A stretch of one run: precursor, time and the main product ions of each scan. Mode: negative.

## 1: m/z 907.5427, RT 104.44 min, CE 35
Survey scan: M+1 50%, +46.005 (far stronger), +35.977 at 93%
"893.941","10000" / "890.766","7437" / "872.868","3782" / "848.300","3579" / "624.665","2156" / "736.776","2081" / "655.769","1868" / "647.971","1788" / "328.191","1761" / "800.766","1608" / "862.425","1576" / "892.143","1556" / "630.257","1514" / "379.184","1471" / "507.835","1396" / "778.566","1343" / "880.783","1282" / "657.949","1259"

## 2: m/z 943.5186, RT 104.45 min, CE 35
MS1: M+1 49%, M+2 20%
"772.597","10000" / "925.811","8623" / "926.934","8057" / "642.742","7085" / "928.087","6821" / "881.766","4814" / "688.622","4766" / "815.845","4265" / "871.961","4226" / "690.499","3965" / "908.332","3601" / "916.820","3257" / "548.188","3252" / "802.833","2773" / "398.356","2754" / "471.291","2749" / "900.864","2583" / "900.045","2581"

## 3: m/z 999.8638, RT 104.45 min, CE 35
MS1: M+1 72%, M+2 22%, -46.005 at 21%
"983.558","10000" / "759.738","3303" / "755.923","2100" / "943.974","1550" / "957.680","1392" / "984.508","1262" / "912.902","1174" / "619.190","1131" / "829.713","1124" / "549.700","1008" / "938.097","931" / "547.166","886" / "459.496","877" / "941.404","844" / "457.512","840" / "817.963","760" / "715.405","720" / "939.912","720"

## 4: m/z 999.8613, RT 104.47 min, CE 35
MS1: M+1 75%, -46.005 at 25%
"982.741","10000" / "940.950","1360" / "938.923","1220" / "937.263","937" / "980.761","862" / "502.861","750" / "581.117","750" / "983.678","591" / "785.490","511"

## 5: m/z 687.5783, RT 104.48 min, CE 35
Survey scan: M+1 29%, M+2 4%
"641.625","10000" / "669.473","587"

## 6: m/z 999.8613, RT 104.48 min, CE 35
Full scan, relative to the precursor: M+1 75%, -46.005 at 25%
"958.410","10000" / "785.890","6636" / "943.724","6621" / "635.603","5176" / "955.638","4939" / "942.081","4790" / "926.108","4292" / "904.123","4036" / "829.830","3752" / "897.843","3472" / "584.827","3049" / "983.750","3042" / "765.311","2864" / "881.699","2756" / "665.576","2473" / "921.820","1786" / "832.609","1759" / "867.770","1759"

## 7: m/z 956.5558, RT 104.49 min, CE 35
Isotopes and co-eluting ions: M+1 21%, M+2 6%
"939.827","10000" / "701.602","6514" / "700.664","2239" / "940.788","1254" / "699.872","635" / "702.743","621"

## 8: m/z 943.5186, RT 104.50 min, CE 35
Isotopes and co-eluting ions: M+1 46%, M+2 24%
"926.171","10000" / "927.725","8345" / "379.009","6182" / "397.354","6001" / "898.722","5107" / "491.135","3740" / "831.666","3550" / "901.008","3540" / "742.368","3252" / "884.114","2502" / "926.910","2396" / "302.881","2273" / "630.409","2029" / "277.324","1938" / "462.801","1877" / "886.885","1877" / "658.273","1764" / "305.239","1554"

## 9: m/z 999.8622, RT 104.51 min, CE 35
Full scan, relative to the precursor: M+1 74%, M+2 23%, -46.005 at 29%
"982.583","10000" / "983.589","4592" / "956.847","1677" / "810.048","1506" / "820.818","1148" / "742.653","718" / "573.507","657" / "717.149","657" / "955.772","603"

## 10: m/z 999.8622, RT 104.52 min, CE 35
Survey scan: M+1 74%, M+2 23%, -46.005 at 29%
"983.583","10000" / "609.242","4243" / "957.744","3630" / "927.692","2014" / "731.355","1874" / "941.805","1636" / "772.009","1481" / "773.409","1313" / "843.543","1171" / "545.469","1069" / "496.959","1064" / "889.999","1016" / "646.693","894" / "381.662","778" / "780.173","777" / "580.511","770" / "921.743","720" / "701.528","660"

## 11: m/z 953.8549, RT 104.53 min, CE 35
"937.834","10000" / "699.676","8081"

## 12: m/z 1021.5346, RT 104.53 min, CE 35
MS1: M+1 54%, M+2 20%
"398.375","10000" / "1003.751","8765" / "528.934","8154" / "1004.650","6831" / "863.417","6802" / "899.073","6621" / "882.631","6094" / "1002.248","5444" / "579.394","4250" / "740.588","4043" / "976.283","3740" / "750.722","3730" / "953.526","3284" / "949.690","2866" / "978.405","2864" / "480.027","2593" / "679.030","2168"

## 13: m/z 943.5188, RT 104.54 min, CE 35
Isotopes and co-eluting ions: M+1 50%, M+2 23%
"838.662","10000" / "927.867","8164" / "801.546","3491" / "901.101","2844" / "883.963","2812" / "645.488","2356" / "926.310","2238" / "629.321","2184" / "799.661","2175" / "817.189","2153" / "797.480","2070" / "898.437","1559" / "886.030","1556" / "877.199","1472" / "928.892","1389" / "904.130","1375" / "858.577","1232" / "909.762","1220"

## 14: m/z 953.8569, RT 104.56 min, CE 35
"937.843","10000" / "699.605","8628"

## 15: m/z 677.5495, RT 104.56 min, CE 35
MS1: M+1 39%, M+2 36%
"613.008","10000" / "659.556","8101" / "593.088","5503" / "615.677","2954" / "632.830","1897" / "633.729","1808" / "631.414","1702" / "641.714","1444" / "619.369","842" / "617.575","771" / "614.567","486"

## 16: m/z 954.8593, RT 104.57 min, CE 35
"938.786","10000" / "700.576","5977" / "699.572","2225"

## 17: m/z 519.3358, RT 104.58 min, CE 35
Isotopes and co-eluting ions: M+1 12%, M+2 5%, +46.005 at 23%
"501.409","10000" / "503.351","4211" / "502.346","3333" / "475.325","3098" / "504.460","1661" / "265.049","1481" / "476.337","1315"

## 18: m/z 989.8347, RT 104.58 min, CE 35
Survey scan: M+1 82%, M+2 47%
"971.897","10000" / "875.754","9922" / "673.711","5796" / "597.864","3572" / "889.970","3315" / "591.580","3020" / "859.799","2861" / "899.873","2737" / "675.583","2585" / "475.332","2166" / "659.643","1881" / "942.173","1178"

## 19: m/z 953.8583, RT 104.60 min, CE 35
"937.768","10000" / "699.676","8628"

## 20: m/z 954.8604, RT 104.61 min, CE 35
"938.754","10000" / "700.708","5312" / "699.625","2085"

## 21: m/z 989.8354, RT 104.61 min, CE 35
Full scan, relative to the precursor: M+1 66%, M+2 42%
"909.296","10000" / "931.982","9170" / "357.295","7607" / "929.355","7354" / "923.906","6367" / "673.008","5054" / "679.571","3853" / "731.711","3413"

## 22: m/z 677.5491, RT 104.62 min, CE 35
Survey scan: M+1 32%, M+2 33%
"659.580","10000" / "613.003","9443" / "593.023","5088" / "615.782","3228" / "633.203","2803" / "631.507","1716" / "641.466","1367" / "633.845","1163" / "617.646","1107" / "658.558","934" / "619.610","763" / "589.648","571" / "563.645","540" / "374.334","531" / "660.599","526" / "547.616","480" / "614.742","421"

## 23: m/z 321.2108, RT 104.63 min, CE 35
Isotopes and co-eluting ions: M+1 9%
"96.863","10000" / "277.170","1080" / "303.255","812"

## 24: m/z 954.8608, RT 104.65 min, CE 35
"938.813","10000" / "700.627","6528" / "699.608","2710"

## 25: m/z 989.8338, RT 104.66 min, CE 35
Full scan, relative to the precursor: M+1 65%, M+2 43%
"908.936","10000" / "911.692","5601" / "882.110","4614" / "947.255","4216" / "794.332","3235" / "721.679","3232" / "927.696","3228" / "633.743","3225" / "901.707","2988" / "971.542","2235" / "423.729","2043" / "904.398","2043"

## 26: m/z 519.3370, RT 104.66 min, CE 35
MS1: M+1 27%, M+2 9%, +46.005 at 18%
"501.426","10000" / "503.384","4109" / "475.385","3643" / "502.434","3335" / "504.369","1664" / "265.155","1351" / "476.456","1088" / "477.469","472"

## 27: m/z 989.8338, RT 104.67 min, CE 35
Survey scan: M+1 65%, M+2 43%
"843.485","10000" / "972.563","9409" / "973.665","7456" / "619.163","5713" / "692.414","5161" / "760.165","4536" / "720.480","3184" / "931.290","2561" / "533.596","2219" / "665.935","2014"

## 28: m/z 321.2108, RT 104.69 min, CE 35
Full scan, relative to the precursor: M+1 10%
"96.897","10000" / "303.224","1182" / "277.209","1032"

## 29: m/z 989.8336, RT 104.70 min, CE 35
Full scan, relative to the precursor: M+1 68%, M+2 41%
"972.870","10000" / "930.470","8794" / "530.287","6816" / "464.249","6167" / "827.106","5845" / "707.018","4739" / "662.713","3372" / "972.246","3154" / "947.795","3064" / "661.947","1713" / "678.603","1713" / "845.267","1018"

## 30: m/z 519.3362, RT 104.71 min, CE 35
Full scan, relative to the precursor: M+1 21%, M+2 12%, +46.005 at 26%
"501.332","10000" / "502.444","3767" / "475.356","3684" / "503.378","3640" / "504.404","1532" / "265.089","1429" / "476.390","1172"

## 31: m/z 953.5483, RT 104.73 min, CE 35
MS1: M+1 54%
"937.898","10000" / "699.646","9551"

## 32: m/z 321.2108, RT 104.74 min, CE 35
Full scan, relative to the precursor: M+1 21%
"96.882","10000" / "303.307","415"

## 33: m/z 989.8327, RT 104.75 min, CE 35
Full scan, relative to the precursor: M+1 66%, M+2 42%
"931.869","10000" / "839.608","8491" / "963.342","6104" / "465.563","5332" / "723.972","4841" / "691.562","4653" / "671.847","4399" / "880.781","4392" / "872.769","4207" / "956.137","3599" / "643.454","3264" / "971.751","3081" / "661.416","2891" / "911.876","2695" / "922.704","2661" / "679.658","1949" / "737.780","1576"

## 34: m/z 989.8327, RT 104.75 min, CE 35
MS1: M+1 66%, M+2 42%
"972.482","10000" / "900.451","6226" / "425.115","5552" / "722.557","4983" / "945.919","3706" / "884.567","3523" / "973.550","2947" / "846.805","2896" / "436.027","2791" / "891.375","2776" / "466.403","2111" / "937.936","1865" / "760.589","1786" / "464.690","1766" / "776.884","1753" / "877.470","1635" / "904.080","1421" / "876.423","1201"

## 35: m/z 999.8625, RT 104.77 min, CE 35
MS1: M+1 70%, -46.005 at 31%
"982.175","10000" / "956.037","2266" / "937.798","2109" / "953.874","1504" / "581.130","1233" / "982.862","1137" / "963.783","901" / "957.684","834" / "942.738","766" / "939.804","698"

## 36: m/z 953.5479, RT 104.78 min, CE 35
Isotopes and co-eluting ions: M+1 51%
"937.900","10000" / "699.646","7246"

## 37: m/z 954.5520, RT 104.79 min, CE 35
"937.836","10000" / "699.605","9033" / "938.837","2905" / "700.704","1312"

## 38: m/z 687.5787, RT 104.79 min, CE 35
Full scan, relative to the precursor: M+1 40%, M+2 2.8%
"642.632","10000" / "641.933","1498" / "671.696","764" / "669.399","721" / "644.353","594" / "670.663","543" / "564.040","466"

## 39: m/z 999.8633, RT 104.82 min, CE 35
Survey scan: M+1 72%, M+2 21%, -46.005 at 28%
"982.634","10000" / "937.538","6709" / "728.072","6074" / "716.240","5176" / "981.894","4253" / "664.532","2690" / "983.252","1993" / "938.774","1978" / "731.724","1859" / "797.960","1854" / "569.706","1718" / "367.381","1577"

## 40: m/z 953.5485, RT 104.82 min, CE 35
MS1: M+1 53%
"937.826","10000" / "699.609","7051"

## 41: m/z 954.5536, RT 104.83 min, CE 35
"937.801","10000" / "699.553","9731" / "938.887","4270" / "700.701","3110"

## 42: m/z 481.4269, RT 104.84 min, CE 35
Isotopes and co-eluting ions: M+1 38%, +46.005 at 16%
"419.484","10000" / "463.434","3140" / "435.408","660" / "437.531","615"

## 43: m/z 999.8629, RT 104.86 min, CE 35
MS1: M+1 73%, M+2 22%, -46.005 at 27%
"981.835","10000" / "928.612","7015" / "982.657","5652" / "717.871","3595" / "793.662","2994" / "934.049","2278" / "897.957","2138" / "744.472","2030" / "796.371","1877" / "689.640","1239" / "983.688","715"

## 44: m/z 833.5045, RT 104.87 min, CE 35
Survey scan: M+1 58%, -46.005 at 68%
"787.668","10000" / "815.616","5923" / "814.953","5244" / "788.917","4363" / "771.782","3074" / "773.797","2705" / "579.446","2510" / "789.677","1869" / "578.586","1654" / "731.438","1584" / "748.643","1531" / "729.789","1383" / "796.836","1377" / "743.783","1339" / "817.715","1240" / "775.703","1200" / "779.599","1100" / "786.388","1006"

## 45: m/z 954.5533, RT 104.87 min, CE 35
"937.828","10000" / "699.614","8433" / "938.927","2170" / "700.681","1625" / "937.212","616"

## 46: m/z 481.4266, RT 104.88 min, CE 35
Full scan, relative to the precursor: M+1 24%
"419.456","10000" / "463.386","3359" / "437.489","640"

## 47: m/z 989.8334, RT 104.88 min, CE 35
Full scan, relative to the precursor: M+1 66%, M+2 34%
"931.644","10000" / "972.142","7207" / "712.078","6577" / "938.977","5947" / "974.974","4739" / "972.852","4722" / "961.307","4417" / "731.220","3496" / "953.213","3118" / "471.489","2947" / "613.656","2793" / "475.422","2050" / "699.719","1938" / "947.951","1511"

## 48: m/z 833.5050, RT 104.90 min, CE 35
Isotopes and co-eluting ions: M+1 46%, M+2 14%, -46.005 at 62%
"787.487","10000" / "815.662","4058" / "814.648","2273" / "816.857","1952" / "786.511","1707" / "578.425","1318" / "773.672","1194" / "788.846","1151" / "789.824","929" / "761.513","862" / "770.716","836" / "796.920","652" / "579.308","610" / "647.791","587" / "745.833","547" / "779.544","544" / "791.690","526" / "771.615","448"

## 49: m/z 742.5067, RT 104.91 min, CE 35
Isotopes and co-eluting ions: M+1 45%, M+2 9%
"412.328","10000" / "724.622","978"

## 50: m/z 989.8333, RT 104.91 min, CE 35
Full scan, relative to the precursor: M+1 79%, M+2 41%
"697.700","10000" / "974.855","5474" / "946.507","4604" / "938.077","4111" / "974.056","3933" / "876.296","3486" / "975.724","3318" / "937.034","2852" / "846.341","2839" / "387.457","2822" / "925.384","2690" / "948.852","2549" / "950.961","2076" / "753.416","1929" / "805.666","1774" / "331.297","1766" / "846.959","1738" / "740.988","1648"

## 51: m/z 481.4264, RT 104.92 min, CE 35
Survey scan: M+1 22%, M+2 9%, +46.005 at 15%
"419.516","10000" / "463.461","2983" / "437.442","618"

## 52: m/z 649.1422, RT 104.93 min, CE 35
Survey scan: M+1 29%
"631.543","10000" / "605.110","7920" / "587.675","5161" / "603.630","4509" / "630.491","3511" / "591.479","2256" / "613.481","1956" / "605.831","1630" / "633.405","1082" / "543.627","895" / "593.843","872" / "594.577","824" / "629.105","773" / "589.628","768" / "619.685","730" / "602.682","729" / "588.792","657" / "575.415","616"

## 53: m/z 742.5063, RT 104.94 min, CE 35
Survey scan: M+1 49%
"412.219","10000" / "724.555","1196"

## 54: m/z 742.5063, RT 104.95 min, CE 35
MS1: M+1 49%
"412.267","10000" / "413.267","4763" / "724.559","847" / "725.438","834" / "507.386","487"

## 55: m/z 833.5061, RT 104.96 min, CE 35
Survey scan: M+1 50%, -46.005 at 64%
"787.573","10000" / "815.734","3633" / "814.849","2498" / "775.084","1487" / "789.876","1159" / "771.782","1116" / "775.826","993" / "786.502","844" / "578.522","803" / "797.128","785" / "705.380","680" / "816.593","679" / "779.498","658" / "760.939","645" / "817.756","631" / "777.685","587" / "788.908","527" / "773.728","517"

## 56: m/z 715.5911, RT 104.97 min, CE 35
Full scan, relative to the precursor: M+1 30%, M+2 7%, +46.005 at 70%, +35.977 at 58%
"699.591","10000" / "461.351","3938"

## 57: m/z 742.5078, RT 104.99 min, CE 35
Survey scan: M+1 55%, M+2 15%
"412.221","10000" / "724.547","1255" / "723.755","526"

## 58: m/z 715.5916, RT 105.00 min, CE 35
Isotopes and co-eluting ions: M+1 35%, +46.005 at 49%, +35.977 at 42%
"699.578","10000" / "461.406","4607"

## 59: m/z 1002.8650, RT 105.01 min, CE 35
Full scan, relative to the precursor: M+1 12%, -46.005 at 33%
"985.028","10000" / "767.550","2903" / "639.953","2009" / "386.392","1409" / "792.961","1339" / "958.705","1223" / "939.619","1160" / "832.491","1116" / "966.860","1099" / "886.823","1044" / "757.040","972" / "788.458","847" / "995.841","845" / "672.460","785" / "955.968","783" / "922.835","674" / "555.349","664" / "997.676","662"

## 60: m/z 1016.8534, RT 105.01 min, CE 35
"1001.646","10000" / "957.632","9160" / "763.801","7568" / "920.217","6084" / "926.093","5630" / "955.868","5234" / "747.585","4094" / "1000.485","2720" / "773.683","2279" / "758.966","2273" / "629.540","1881"

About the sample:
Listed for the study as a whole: Petroselinum crispum, blank sample
Mass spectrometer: LTQ-FT (Thermo Fisher Scientific)
This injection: treatment: greenhouse grown, 15N labeled; organism: Petroselinum crispum; tissue: shoot; cultivar: Paramount
Title: LC-MS analysis of parsley
